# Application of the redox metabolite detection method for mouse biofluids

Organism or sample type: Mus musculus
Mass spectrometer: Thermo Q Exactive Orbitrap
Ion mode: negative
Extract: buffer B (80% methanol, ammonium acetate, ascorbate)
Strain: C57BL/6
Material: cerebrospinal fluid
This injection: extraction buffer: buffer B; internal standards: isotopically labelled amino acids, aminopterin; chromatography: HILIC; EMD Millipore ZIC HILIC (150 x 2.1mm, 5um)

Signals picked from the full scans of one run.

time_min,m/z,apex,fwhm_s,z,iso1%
19.95,735.752,3.5e4,12,-,-
19.95,821.721,3.2e4,14,-,-
19.95,505.835,3.1e4,14,-,-
19.95,515.831,3.0e4,6,-,-
19.95,664.783,2.2e4,14,-,-
19.95,674.780,2.1e4,11,-,-
19.95,326.188,1.8e4,5,-,-
19.98,364.874,7.6e4,15,-,-
19.98,417.856,5.2e4,12,-,-
19.98,693.765,4.6e4,17,-,-
19.98,629.787,4.2e4,7,-,-
19.98,694.767,3.5e4,8,-,-
19.98,232.925,3.3e4,3,-,-
19.98,492.845,2.5e4,12,-,-
19.98,938.680,2.5e4,6,-,-
19.98,145.014,2.1e4,53,-,-
19.98,277.145,2.0e4,6,-,-
19.98,843.387,2.0e4,8,-,-
19.98,621.797,1.7e4,6,-,-
20.01,662.772,2.8e4,11,-,-
20.01,842.717,2.3e4,6,-,-
20.01,958.680,2.1e4,12,-,-
20.01,715.757,2.1e4,8,-,-
20.01,495.835,2.0e4,10,-,-
20.01,131.071,1.7e4,6,-,-
20.02,620.786,4.1e4,9,-,-
20.03,640.781,6.0e4,13,1,15
20.03,673.769,5.2e4,12,-,-
20.03,726.751,5.0e4,14,-,-
20.03,450.842,4.5e4,13,-,-
20.03,779.735,4.2e4,20,-,-
20.03,852.716,4.2e4,21,-,-
20.03,885.699,3.3e4,15,-,-
20.03,356.885,3.2e4,11,-,-
20.03,832.716,3.2e4,15,-,-
20.03,518.850,2.4e4,18,-,-
20.03,462.849,1.9e4,9,-,-
20.03,584.790,1.9e4,9,-,-
20.06,746.747,4.7e4,12,-,-
20.06,799.731,4.6e4,8,-,-
20.06,946.670,4.5e4,12,-,-
20.06,576.803,3.5e4,14,-,-
20.06,648.768,3.4e4,9,-,-
20.06,438.865,3.0e4,20,-,-
20.06,93.019,3.0e4,8,-,-
20.06,409.868,2.6e4,15,-,-
20.06,403.875,2.3e4,9,-,-
20.06,637.774,2.3e4,6,-,-
20.08,567.802,4.6e4,6,-,-
20.08,690.757,2.2e4,12,-,-
20.08,447.850,1.9e4,9,-,-
20.08,291.895,6.3e4,14,-,-
20.08,397.860,6.1e4,14,-,-
20.08,478.858,5.6e4,22,-,-
20.08,311.891,5.4e4,15,-,-
20.08,668.765,3.0e4,11,-,-
20.08,233.191,2.1e4,12,-,-
20.08,166.023,1.9e4,9,-,-
20.08,670.759,1.9e4,8,-,-
20.08,111.028,1.8e4,6,-,-
20.08,530.816,1.7e4,6,-,-
20.10,336.889,2.7e4,14,-,-
20.10,346.915,2.6e4,8,-,-
20.10,587.798,2.0e4,15,-,-
20.11,840.705,6.5e4,12,-,-
20.11,734.737,5.9e4,12,-,-
20.11,458.830,2.7e4,11,-,-
20.11,153.092,2.3e4,59,-,-
20.11,470.838,2.1e4,8,-,-
20.11,606.779,2.0e4,17,-,-
20.11,594.792,1.7e4,6,-,-
20.13,500.815,2.6e4,9,-,-
20.13,628.773,1.0e5,14,-,-
20.13,355.873,9.6e4,12,1,15
20.13,522.806,9.1e4,15,-,-
20.13,375.869,7.7e4,11,-,-
20.13,344.878,7.5e4,15,-,-
20.13,328.879,5.5e4,23,-,-
20.13,434.843,4.7e4,17,-,-
20.13,134.047,4.6e4,14,-,-
20.13,338.885,3.2e4,4,-,-
20.13,564.795,2.9e4,8,-,-
20.13,531.806,2.6e4,6,-,-
20.13,425.843,2.5e4,11,1,42
20.13,187.061,2.3e4,8,-,-
20.13,111.045,2.1e4,11,-,-
20.13,856.679,2.0e4,8,-,-
20.13,575.789,1.9e4,8,-,-
20.13,391.867,1.9e4,8,-,-
20.13,139.077,1.8e4,8,-,-
20.13,488.827,1.8e4,9,-,-
20.13,212.075,1.8e4,20,-,-
20.13,130.051,1.7e4,6,-,-
20.15,562.800,7.5e4,11,-,-
20.16,246.930,3.4e4,14,-,-
20.16,461.837,2.9e4,11,-,-
20.16,405.847,2.6e4,12,-,-
20.16,418.840,2.6e4,6,-,-
20.16,428.860,2.5e4,6,-,-
20.16,303.902,2.4e4,6,-,-
